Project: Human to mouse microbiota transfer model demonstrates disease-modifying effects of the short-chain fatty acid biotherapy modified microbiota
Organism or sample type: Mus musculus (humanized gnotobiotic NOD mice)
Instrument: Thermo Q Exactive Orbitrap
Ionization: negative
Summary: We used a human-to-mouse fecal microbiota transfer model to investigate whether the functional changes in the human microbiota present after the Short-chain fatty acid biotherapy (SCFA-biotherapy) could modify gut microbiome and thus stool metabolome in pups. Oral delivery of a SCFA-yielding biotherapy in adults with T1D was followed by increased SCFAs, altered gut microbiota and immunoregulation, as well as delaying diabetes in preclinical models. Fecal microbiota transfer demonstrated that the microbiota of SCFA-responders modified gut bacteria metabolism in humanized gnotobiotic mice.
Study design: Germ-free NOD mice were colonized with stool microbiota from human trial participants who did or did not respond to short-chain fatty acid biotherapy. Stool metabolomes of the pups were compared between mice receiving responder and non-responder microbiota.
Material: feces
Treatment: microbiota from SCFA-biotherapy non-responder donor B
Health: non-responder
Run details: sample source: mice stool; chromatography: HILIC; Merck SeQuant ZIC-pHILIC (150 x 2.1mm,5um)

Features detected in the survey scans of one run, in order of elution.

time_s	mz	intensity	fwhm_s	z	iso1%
533	181.0174	8.8e5	15	-	-
533	281.0658	8.0e5	26	-	-
533	415.1714	5.1e5	26	-	-
533	207.0508	4.7e5	34	-	-
533	547.2719	4.4e5	15	-	-
533	430.1815	3.4e5	10	-	-
533	358.1504	3.4e5	28	-	-
533	273.0760	3.4e5	10	-	-
533	296.0772	3.3e5	18	-	-
533	203.0924	3.1e5	24	-	-
533	147.0297	2.8e5	5	-	-
534	160.0072	1.2e6	15	-	-
534	109.0293	8.3e5	24	-	-
534	161.0593	7.1e5	15	-	-
534	225.0302	6.9e5	27	-	-
534	355.1500	5.8e5	48	-	-
534	236.0787	4.2e5	18	-	-
534	253.0503	3.3e5	7	-	-
534	429.1022	3.1e5	9	-	-
535	255.0981	1.7e6	15	-	-
535	121.0657	1.3e6	13	-	-
535	305.1602	4.0e5	15	-	-
535	184.0697	3.6e5	21	-	-
535	360.1285	3.1e5	5	-	-
535	376.1533	3.1e5	9	-	-
536	100.9854	2.9e6	56	-	-
536	173.0817	1.9e6	35	1	12
536	108.0453	1.3e6	19	-	-
536	117.0556	1.0e6	35	-	-
536	420.2069	4.8e5	15	-	-
536	198.0227	4.7e5	14	-	-
536	430.1342	4.5e5	34	-	-
536	293.0878	3.7e5	15	-	-
536	247.0456	3.0e5	6	-	-
536	177.0755	3.0e5	12	-	-
536	434.1740	2.9e5	10	-	-
536	233.0664	2.7e6	48	-	-
536	287.1495	2.4e6	75	-	-
536	177.0663	9.1e5	7	-	-
536	154.0620	5.2e5	40	-	-
